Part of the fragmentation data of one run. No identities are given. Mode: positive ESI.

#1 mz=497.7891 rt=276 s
70.0639	13
86.0943	18
115.0842	10
173.1245	50
198.1195	17
200.1337	5
201.1198	5
226.1133	70
227.1154	7
229.1497	100
230.1532	16
243.1040	14
295.1332	5
312.1617	10
323.1282	6
340.1540	96
341.1549	18
408.2152	8
425.2411	24
426.2397	6
453.2353	35
454.2392	10

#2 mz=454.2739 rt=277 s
70.0641	18
72.0788	9
120.0777	100
121.0824	10
141.0991	8
143.1144	18
166.0825	52
169.0932	10
171.1096	14
199.1028	35
217.1291	77
218.1319	8
227.0977	70
228.1004	10
229.1497	9
245.1225	55
246.1270	7
265.1479	8
268.1600	14
316.1579	7
326.1641	19
374.1627	12

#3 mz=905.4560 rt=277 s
217.1289	14
227.0976	30
245.1230	13
265.1487	8
268.1598	12
326.1639	37
327.1667	6
387.2310	6
415.2251	7
471.2135	15
473.2285	6
491.2393	100
492.2423	27
570.2798	15
638.3042	6
641.3147	6
735.3550	71
736.3576	33
737.3614	8
740.3809	15
741.3847	7
905.4570	49

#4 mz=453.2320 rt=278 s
70.0643	15
72.0793	12
120.0779	100
121.0813	9
141.0991	5
143.1149	14
166.0829	39
169.0935	9
171.1083	12
199.1033	33
201.1188	6
217.1286	66
218.1317	10
227.0977	59
228.1012	8
245.1227	48
246.1265	8
265.1487	5
268.1594	14
298.1669	5
326.1638	15
374.1626	8

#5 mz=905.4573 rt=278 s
217.1291	13
227.0978	32
245.1229	15
265.1490	7
268.1601	13
326.1642	37
327.1670	6
387.2301	6
415.2253	7
471.2140	14
473.2278	6
491.2395	100
492.2424	26
570.2806	15
638.3032	6
641.3149	5
735.3551	68
736.3578	32
737.3625	7
740.3817	13
741.3848	7
905.4570	39

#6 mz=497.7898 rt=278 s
70.0635	11
86.0946	15
115.0835	11
173.1238	42
198.1187	13
200.1319	5
226.0777	6
226.1135	71
227.1172	8
229.1496	87
230.1527	14
243.1039	12
312.1618	13
323.1288	8
340.1549	100
341.1580	21
356.1794	6
425.2404	23
426.2423	6
436.2068	5
453.2361	33
454.2415	10

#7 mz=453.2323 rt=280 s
70.0632	19
72.0793	14
120.0783	100
121.0819	7
143.1147	12
166.0826	28
169.0930	13
169.1306	15
171.1091	11
171.1465	7
199.1025	35
200.1080	7
201.1179	7
217.1273	46
218.1333	11
227.0983	40
228.1006	13
245.1237	31
298.1517	8
326.1643	14
381.7044	10
446.2317	7

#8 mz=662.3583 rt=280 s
70.0645	6
86.0948	5
197.1250	8
199.1042	10
227.0967	7
245.1092	100
246.1131	7
296.1898	13
297.1816	8
298.1700	23
342.1723	15
369.2406	5
397.2382	25
427.2586	8
455.2536	18
472.2817	5
496.3028	22
497.3036	8
555.3207	5
583.3077	16
584.3162	10
622.0140	18

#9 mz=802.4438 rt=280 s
119.0781	20
169.1306	13
195.0736	13
197.1239	32
226.1499	33
227.0988	18
230.1080	100
296.1906	54
331.1543	51
342.1729	15
395.2582	24
397.2348	19
455.2564	12
471.3192	51
472.3220	17
496.3020	17
549.3104	23
549.8123	14
583.3107	27
707.3945	15
725.4005	19
726.4107	14

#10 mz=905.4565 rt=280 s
217.1300	13
227.0974	44
245.1235	15
312.1513	18
326.1655	70
339.1946	52
410.2333	25
471.2129	20
478.2574	15
491.2390	100
492.2414	27
570.2787	21
590.3021	16
624.3219	33
641.3210	23
688.3886	52
689.3931	33
735.3568	58
736.3589	27
740.3790	14
902.4830	18
905.4583	87

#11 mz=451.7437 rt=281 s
86.0948	19
101.0675	11
120.0779	100
121.0811	8
127.0850	17
132.0996	17
142.0838	31
169.0948	12
172.1060	17
183.1448	73
184.1482	12
187.1043	92
188.1082	8
211.1381	33
215.0987	9
227.0990	8
242.1473	9
279.1640	8
312.1482	10
339.1958	47
340.1967	12
410.2323	25

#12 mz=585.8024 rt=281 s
120.0778	49
150.0544	33
166.0833	28
169.1301	21
197.1233	25
199.1028	42
216.1195	29
217.1289	51
227.0984	100
234.1284	24
245.1229	48
265.1490	26
279.1657	32
297.1767	22
307.1588	30
342.1743	21
348.1834	31
378.1947	34
396.2030	21
455.2547	21
471.2145	45
583.3140	36

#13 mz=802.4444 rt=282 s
119.0795	28
169.1311	27
197.1234	36
226.1503	43
227.0981	30
230.1082	100
263.1334	43
264.1386	16
296.1921	56
298.1727	15
331.1536	51
340.1795	16
342.1738	31
395.2567	22
397.2343	16
471.3160	27
496.2999	24
549.3102	15
583.3082	30
626.3320	20
707.3996	17
725.4063	22

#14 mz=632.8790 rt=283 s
70.0646	16
86.0950	29
155.0793	18
183.1447	66
185.1604	100
211.1397	33
213.1548	43
271.1020	33
272.1067	14
288.1990	15
299.0988	16
301.1122	21
319.1226	25
329.1071	16
342.2317	50
404.7170	27
405.2227	14
461.2580	25
510.7935	33
511.2946	19
591.8187	20
606.8233	19

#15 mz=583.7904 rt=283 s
120.0768	28
166.0827	36
199.1033	39
216.1174	24
217.1295	37
227.0973	100
234.1301	22
245.1243	34
249.1533	17
265.1480	23
279.1620	26
297.1747	32
307.1537	19
316.1595	16
325.1693	23
342.1750	16
348.1830	23
378.1960	36
396.2041	26
414.2156	16
471.2152	47
542.2494	16

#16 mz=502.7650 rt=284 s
70.0641	13
72.0801	15
120.0777	100
121.0810	9
141.0990	16
166.0824	53
169.0932	32
171.1449	51
199.1037	36
199.1399	45
217.1287	69
227.0970	76
228.1008	11
245.1227	50
246.1264	10
270.1754	18
296.1529	9
316.1575	15
326.1632	26
367.2267	11
374.1634	9
471.2133	21

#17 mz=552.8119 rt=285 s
86.0944	24
129.0628	7
136.0727	92
137.0754	10
193.0927	100
194.0956	13
197.1245	7
214.1518	7
215.1342	12
221.0874	31
240.0916	7
243.1281	11
249.1542	8
253.1598	10
258.1024	16
271.1718	12
288.1953	21
334.1698	10
371.1828	18
401.2780	20
514.3589	20
529.3376	7

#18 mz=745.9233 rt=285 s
169.1301	24
181.0931	20
183.1452	48
197.1240	20
199.1031	40
209.0873	42
211.1396	42
227.0980	35
280.1595	54
308.1532	28
326.1638	40
342.2317	85
343.2345	18
393.2413	42
394.2444	12
421.2361	24
439.2466	26
478.2557	22
496.2650	16
566.3053	14
711.3779	13
745.9236	100

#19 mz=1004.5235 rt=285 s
217.1290	10
227.0980	21
245.1229	12
316.1589	9
326.1643	30
367.2254	8
471.2145	16
486.2981	8
491.2400	100
492.2419	26
514.2908	16
570.2792	15
735.3550	85
736.3591	38
737.3619	9
740.3821	8
745.9221	8
806.3912	25
807.3928	12
839.4476	15
840.4510	8
1004.5234	64

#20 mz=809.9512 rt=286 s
169.1296	100
183.1460	32
197.1242	82
211.1399	35
212.0985	34
230.1095	87
240.0932	46
241.0772	29
258.1029	99
338.1271	43
342.2325	79
409.1998	34
437.1969	39
454.2213	31
567.3001	29
681.4048	93
681.9039	73
682.4042	37
800.9472	62
801.4465	56
801.9547	30
809.9509	86

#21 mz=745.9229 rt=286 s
70.0639	16
169.1299	31
181.0930	25
183.1451	54
197.1238	24
199.1031	50
209.0873	49
211.1396	43
227.0972	40
280.1591	59
308.1536	31
326.1636	40
342.2311	88
343.2339	19
393.2401	41
421.2352	24
439.2454	26
478.2550	25
496.2663	16
683.3835	14
711.3786	17
745.9229	100

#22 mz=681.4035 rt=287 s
70.0644	10
169.1295	100
170.1342	10
183.1466	22
185.1605	11
197.1239	57
198.1270	11
211.1391	16
213.1553	6
231.1648	9
310.2053	11
342.2307	19
343.2363	6
367.2253	9
393.2121	6
510.7911	17
511.2959	12
517.7979	6
559.3146	7
615.8578	10
616.3598	6
681.4023	33

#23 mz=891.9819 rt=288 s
136.0723	55
169.1296	18
181.0931	33
183.1449	12
197.1239	17
211.1393	14
258.1017	13
264.1286	10
275.0968	16
292.1226	90
293.1253	13
342.2312	38
421.1624	67
422.1654	13
617.2791	13
681.4030	34
681.9037	26
682.4061	12
730.3597	18
745.9226	11
746.4246	10
891.9820	100

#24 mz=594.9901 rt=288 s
70.0640	14
86.0951	11
132.0993	12
136.0722	100
137.0748	7
155.0783	6
169.1295	28
181.0928	48
183.1448	18
197.1235	15
211.1395	9
258.1021	12
264.1268	10
275.0977	16
280.1599	6
292.1225	60
293.1255	11
310.2047	6
313.6838	6
342.2301	8
421.1628	31
422.1660	8

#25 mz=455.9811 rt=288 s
86.0935	10
91.0527	6
119.0462	14
127.0835	7
136.0722	100
137.0757	9
147.0394	7
169.1306	8
181.0935	34
202.0824	7
227.0970	6
258.1036	11
260.1265	7
275.0989	8
292.1228	29
340.1565	7
352.6525	9
409.1914	9
409.6949	6
421.1634	12
436.7078	7
445.2296	7

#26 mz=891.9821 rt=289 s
136.0724	60
169.1294	20
181.0930	40
183.1453	15
197.1243	22
211.1395	15
258.1027	15
264.1282	11
275.0967	17
292.1228	100
293.1259	15
310.2066	12
342.2313	42
421.1627	64
422.1654	15
617.2792	13
681.4026	30
681.9039	21
682.4045	10
730.3603	15
745.9214	11
891.9830	76

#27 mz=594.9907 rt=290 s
70.0638	14
86.0951	13
132.0976	21
136.0730	100
137.0752	9
169.1295	31
181.0926	53
183.1446	32
197.1240	20
211.1404	9
227.0979	9
258.1013	16
264.1289	12
275.0960	20
292.1232	56
293.1277	13
342.2318	11
393.2124	7
410.2442	9
421.1625	29
422.1685	9
510.7855	10

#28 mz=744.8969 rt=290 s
70.0646	16
169.1301	89
170.1343	11
183.1451	9
197.1236	26
227.0979	7
229.1494	100
230.1529	14
338.1281	66
339.1300	11
342.2301	9
409.1997	46
410.2047	10
437.1928	64
438.1983	15
550.2740	16
607.2943	8
624.8628	14
625.3621	8
683.3846	9
686.3817	12
711.3743	8

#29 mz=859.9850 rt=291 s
169.1297	69
197.1237	46
211.1397	24
212.0983	25
230.1084	64
231.1651	32
240.0925	33
258.1028	76
310.2061	25
338.1277	25
409.2005	22
437.1945	35
441.2973	36
454.2192	25
567.3021	23
615.8565	32
730.9360	58
731.4370	40
850.4783	40
850.9805	39
851.4813	23
859.9855	100

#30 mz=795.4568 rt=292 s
183.1449	23
199.1035	23
209.0871	22
211.1390	22
227.0979	19
231.1652	43
280.1592	35
308.1541	17
324.2209	15
326.1638	28
393.2410	26
421.2350	16
439.2442	22
441.2971	35
478.2560	16
496.2655	13
566.3068	15
680.3776	19
680.8774	15
736.9171	16
737.4209	15
795.4556	100

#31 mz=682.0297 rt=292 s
70.0645	23
86.0951	38
169.1294	22
183.1450	34
211.1387	20
229.1497	32
231.1654	100
259.1017	25
280.1105	37
289.1126	21
307.1229	19
342.1376	26
370.1322	49
372.1466	33
382.1336	25
400.1406	33
418.1515	21
499.1725	49
500.1710	16
511.1691	23
529.1811	48
547.1900	20

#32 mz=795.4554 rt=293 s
169.1298	16
183.1450	30
199.1033	33
209.0871	29
211.1390	27
227.0975	28
231.1649	49
280.1592	43
308.1534	23
324.2210	17
326.1635	33
393.2401	29
421.2349	20
439.2449	24
441.2970	38
478.2552	18
566.3062	18
680.3772	20
680.8780	16
736.9169	17
737.4182	16
795.4556	100

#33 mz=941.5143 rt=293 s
136.0723	26
169.1294	8
181.0930	17
197.1239	9
231.1650	9
275.0965	8
292.1223	55
293.1254	8
421.1621	48
422.1650	10
441.2971	22
615.8565	8
617.2785	11
730.3603	17
730.9354	21
731.4368	15
731.9384	8
825.9337	13
826.4356	11
882.4750	12
882.9772	11
941.5146	100

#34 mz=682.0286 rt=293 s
86.0946	56
136.0730	24
169.1296	27
183.1432	38
211.1378	29
231.1647	100
259.1006	27
276.0943	27
280.1100	43
289.1129	34
292.1212	23
307.1216	30
342.1389	32
370.1329	50
372.1474	22
382.1313	26
400.1452	34
418.1488	24
499.1708	40
511.1726	26
529.1814	60
547.1943	37

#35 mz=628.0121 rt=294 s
70.0642	10
86.0947	24
118.0836	8
136.0723	100
137.0751	9
169.1297	25
181.0928	50
183.1448	16
197.1240	18
211.1396	9
231.1647	39
258.1028	13
264.1281	9
275.0964	17
292.1226	72
293.1248	11
310.2055	6
421.1626	36
422.1662	10
510.7918	8
598.8104	7
617.2771	9

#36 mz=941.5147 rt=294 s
136.0723	37
169.1296	12
181.0931	23
197.1240	12
211.1393	11
231.1651	12
275.0962	11
292.1227	68
293.1255	11
421.1624	54
422.1656	12
441.2974	24
615.8566	10
617.2790	13
730.3600	20
730.9366	23
731.4363	17
825.9351	15
826.4356	13
882.4750	12
882.9760	12
941.5152	100

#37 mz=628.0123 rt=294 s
70.0642	10
86.0946	25
118.0835	9
136.0723	100
137.0755	9
169.1293	25
181.0930	56
183.1460	15
197.1229	20
211.1406	10
231.1649	45
232.1676	7
258.1023	13
264.1288	9
275.0955	21
292.1226	70
293.1255	14
421.1617	37
422.1657	10
510.7924	10
511.2925	7
617.2805	10

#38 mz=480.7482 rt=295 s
70.0645	7
84.0434	4
86.0934	5
91.0520	6
119.0462	8
136.0721	100
137.0752	11
147.0408	7
169.1285	14
181.0924	26
202.0830	5
227.0980	7
275.0980	6
292.1218	17
293.1230	6
331.1492	4
338.1254	5
409.1937	5
421.1626	12
457.7201	10
458.2233	6
458.7248	6

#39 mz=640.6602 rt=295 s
86.0951	5
119.0474	6
136.0723	100
137.0758	8
147.0394	6
169.1294	12
181.0928	29
182.0957	5
197.1237	4
202.0801	3
230.1072	3
231.1658	5
258.0679	3
258.0998	4
264.1270	4
275.0981	8
292.1216	23
293.1277	4
421.1618	6
525.9126	3
595.3044	4
640.6641	3

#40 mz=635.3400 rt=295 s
70.0641	5
86.0944	10
119.0457	6
136.0723	100
137.0757	11
147.0412	7
169.1290	14
181.0926	35
182.0956	6
183.1453	4
197.1227	12
199.1043	4
202.0808	5
230.1081	4
231.1660	12
258.0992	5
264.1277	6
275.0952	10
292.1218	29
293.1245	4
421.1623	10
612.8544	4

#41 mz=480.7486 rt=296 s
70.0642	12
86.0932	5
91.0522	7
119.0459	7
136.0726	100
137.0764	11
147.0387	7
155.0775	5
169.1308	17
181.0941	27
202.0825	5
209.0847	5
227.0962	14
260.1294	6
275.0955	7
292.1235	28
293.1267	8
421.1667	6
457.7242	16
458.2215	6
459.2121	6
466.2368	6

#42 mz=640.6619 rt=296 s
70.0632	7
119.0477	4
136.0723	100
137.0751	11
147.0401	4
169.1303	11
181.0930	28
197.1224	7
202.0819	7
212.0968	4
227.1012	7
230.1062	4
231.1690	5
258.0752	6
275.0994	5
292.1216	14
293.1241	6
421.1536	4
580.6372	4
595.3137	4
595.8089	4
640.6642	6

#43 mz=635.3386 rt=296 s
86.0966	7
118.0812	5
136.0720	100
137.0738	13
147.0432	6
169.1284	13
181.0926	38
182.1012	6
183.1467	10
197.1203	9
202.0849	6
231.1662	13
258.0667	6
258.1003	10
275.0973	11
292.1227	22
293.1246	5
421.1623	14
587.3215	6
624.3221	5

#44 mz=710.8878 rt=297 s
70.0646	10
120.0774	11
166.0831	18
199.1033	39
217.1288	10
227.0977	100
228.1012	13
253.1607	12
265.1494	24
298.1692	10
326.1637	37
392.2400	19
392.7410	11
491.2402	37
492.2414	12
516.3182	11
579.3179	11
587.3894	10
615.3839	22
658.4265	10
686.4209	56
687.4235	29

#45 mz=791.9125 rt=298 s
70.0639	9
166.0832	14
169.1299	7
199.1046	28
227.0987	100
228.0987	12
245.1232	11
265.1493	21
298.1733	11
326.1658	46
327.1636	11
397.7251	10
398.2182	8
406.7299	6
471.2121	9
473.2257	7
491.2391	62
492.2410	23
632.8170	11
735.3531	15
765.3975	7
777.4289	8

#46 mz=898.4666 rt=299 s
197.1244	16
199.1035	14
227.0975	55
230.1084	34
263.1363	20
296.1909	30
331.1543	31
340.1790	31
395.2568	25
455.2561	20
489.2271	71
490.2311	19
527.2701	14
583.3116	63
584.3145	24
608.3278	14
626.3377	33
707.3930	35
708.3915	18
725.4033	100
726.4062	41
809.4016	17

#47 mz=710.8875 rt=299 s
70.0637	8
120.0786	13
166.0835	19
199.1037	38
227.0982	100
245.1280	9
253.1598	16
265.1490	26
298.1693	9
326.1644	29
392.2403	21
392.7381	9
491.2387	32
492.2439	13
516.3208	11
579.3129	12
587.3892	12
615.3852	20
616.3854	8
658.4239	10
686.4211	53
687.4227	20

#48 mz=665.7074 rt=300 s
70.0642	15
86.0948	31
101.0679	13
136.0713	61
137.0750	17
169.1296	35
183.1459	21
197.1233	15
199.1060	12
211.1379	19
227.0990	29
230.1095	35
231.1640	49
249.1543	55
258.1025	44
277.1483	23
292.1218	23
293.1248	13
405.2041	54
534.2455	21
622.0175	100
623.0085	14

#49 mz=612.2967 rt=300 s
74.0585	14
119.0783	56
140.0666	18
150.0548	14
155.0781	14
169.1301	43
185.0865	12
195.0722	29
197.1239	39
202.1157	21
212.0979	10
225.0850	11
230.1079	100
296.1927	14
298.1687	11
331.1546	15
494.2597	17
494.7632	13
522.7704	14
555.2462	18
607.3079	37
607.8041	24

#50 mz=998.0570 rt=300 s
101.0698	16
136.0727	27
197.1241	22
211.1404	16
230.1088	17
231.1671	26
249.1554	37
258.1025	56
277.1493	26
292.1252	21
405.2050	74
406.2035	16
421.1592	20
441.2965	53
534.2435	69
535.2466	19
730.3605	20
730.9362	24
731.4390	19
843.4494	22
844.4482	16
998.0584	100

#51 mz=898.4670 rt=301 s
197.1245	22
199.1032	21
227.0975	63
230.1082	39
263.1366	24
296.1908	40
331.1543	37
340.1790	38
342.1752	17
395.2566	26
455.2548	24
489.2281	79
490.2282	18
496.3029	18
527.2706	18
583.3112	75
584.3120	29
626.3374	39
707.3908	36
708.3898	20
725.4032	100
726.4063	44

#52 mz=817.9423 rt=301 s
70.0639	10
86.0947	9
183.1445	40
209.0875	9
211.1393	34
220.0569	19
280.1601	15
317.1067	17
335.1161	10
342.2314	100
343.2328	18
388.1800	24
393.2405	14
404.1725	13
416.1719	37
417.1721	9
434.1834	21
501.2615	11
529.2512	13
586.2753	13
711.3793	10
799.4686	14

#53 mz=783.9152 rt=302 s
86.0948	18
150.0546	12
197.1240	13
199.1033	45
227.0973	100
228.1003	13
263.1361	28
296.1903	14
298.1702	38
340.1779	41
342.1745	20
345.7033	12
397.2349	59
398.2414	13
455.2554	26
472.2839	12
489.2254	70
490.2305	17
496.3020	59
497.3057	17
583.3118	55
584.3129	21

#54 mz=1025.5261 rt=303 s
120.0778	22
136.0725	20
169.1305	17
183.1447	20
187.1041	18
226.1136	18
231.1656	24
323.1642	57
377.2104	19
392.1837	28
395.2244	25
410.1950	21
491.2471	20
526.2580	36
532.7495	26
533.3005	18
640.3508	100
641.3511	35
673.3206	29
859.1041	17
859.4397	24
929.4769	19

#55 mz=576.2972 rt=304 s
72.0799	8
120.0779	100
166.0821	34
169.0936	11
199.1028	24
217.1283	40
219.1442	58
220.1476	10
227.0976	64
245.1227	36
247.1382	62
248.1420	9
265.1482	14
298.1691	9
316.1599	9
326.1631	21
346.2040	25
374.1649	8
417.2412	17
471.2138	24
491.2420	14
514.2920	8

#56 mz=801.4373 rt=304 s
70.0638	10
169.1296	100
170.1330	9
183.1449	38
197.1239	26
211.1393	33
310.2057	10
338.1265	75
339.1306	13
342.2317	63
343.2323	15
409.1997	63
410.2014	18
437.1928	99
438.1960	28
550.2739	29
551.2772	9
607.2936	16
681.4040	17
681.9062	14
711.3799	10
799.4640	11

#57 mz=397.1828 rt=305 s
103.0532	9
120.0779	100
263.1236	6
276.1296	9
311.1582	8
317.1356	5
326.1408	17
334.1548	14
334.6557	8
336.1559	6
375.6701	26
376.1715	16
376.6770	9
385.1815	5
389.6649	6

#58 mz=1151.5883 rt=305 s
227.0976	19
245.1226	9
247.1378	21
316.1589	11
326.1641	30
346.2054	29
417.2393	30
471.2139	14
491.2399	96
492.2415	23
514.2911	10
570.2792	21
633.3605	9
661.3566	33
662.3578	15
735.3547	100
736.3579	44
737.3603	11
806.3891	31
807.3898	13
986.5086	13
1151.5876	72

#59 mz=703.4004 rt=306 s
70.0646	31
86.0945	47
120.0786	22
136.0733	100
137.0782	18
169.1294	28
173.1249	35
181.0943	27
183.1464	32
197.1239	28
199.1766	85
227.1685	54
231.1646	87
258.1037	31
292.1223	55
324.2213	20
390.2245	20
421.1574	27
518.2889	20
647.3193	35
648.3270	17
683.3856	19

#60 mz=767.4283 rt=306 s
70.0642	9
166.0820	14
199.1028	22
217.1311	9
227.0977	100
228.0992	14
245.1219	14
265.1480	24
298.1670	12
326.1634	43
327.1651	10
400.2534	10
448.7826	22
449.2756	11
471.2153	15
491.2384	61
492.2390	19
522.3108	9
635.3594	11
728.4686	26
729.4745	14
735.3516	10

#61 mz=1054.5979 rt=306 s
136.0720	34
199.1758	21
211.1397	14
227.1702	42
231.1662	16
258.1038	23
292.1234	45
390.2310	22
405.2051	13
407.2566	15
421.1613	40
441.2978	39
518.2855	36
534.2441	22
619.3286	14
647.3239	76
648.3297	27
843.4475	15
956.5212	19
995.5593	14
1052.5167	26
1054.5958	100

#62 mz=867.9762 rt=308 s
86.0932	23
183.1454	47
211.1404	60
220.0535	21
226.1511	14
231.1659	100
317.1053	15
324.2217	28
388.1769	21
393.2422	23
416.1745	50
421.2329	15
434.1861	29
441.2971	81
442.2995	22
478.2561	16
501.2637	20
529.2556	20
586.2751	15
614.8223	16
615.3269	13
620.3139	14

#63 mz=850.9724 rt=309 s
86.0939	11
169.1299	57
183.1454	25
197.1241	13
211.1390	29
231.1652	53
324.2211	20
338.1269	56
339.1307	11
409.2000	56
410.2019	13
437.1933	100
438.1949	24
441.2977	40
442.3011	14
550.2744	41
551.2785	14
607.2943	16
630.8231	11
711.3771	11
730.9378	11
736.3916	11

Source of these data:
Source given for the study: food metagenome
MS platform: maXis
Study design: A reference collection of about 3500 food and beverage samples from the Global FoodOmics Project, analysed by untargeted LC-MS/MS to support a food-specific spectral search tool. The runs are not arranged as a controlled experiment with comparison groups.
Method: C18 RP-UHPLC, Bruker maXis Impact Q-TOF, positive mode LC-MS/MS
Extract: ethanol
Material: food and beverage
Dataset: Global Foodomics dataset 3500
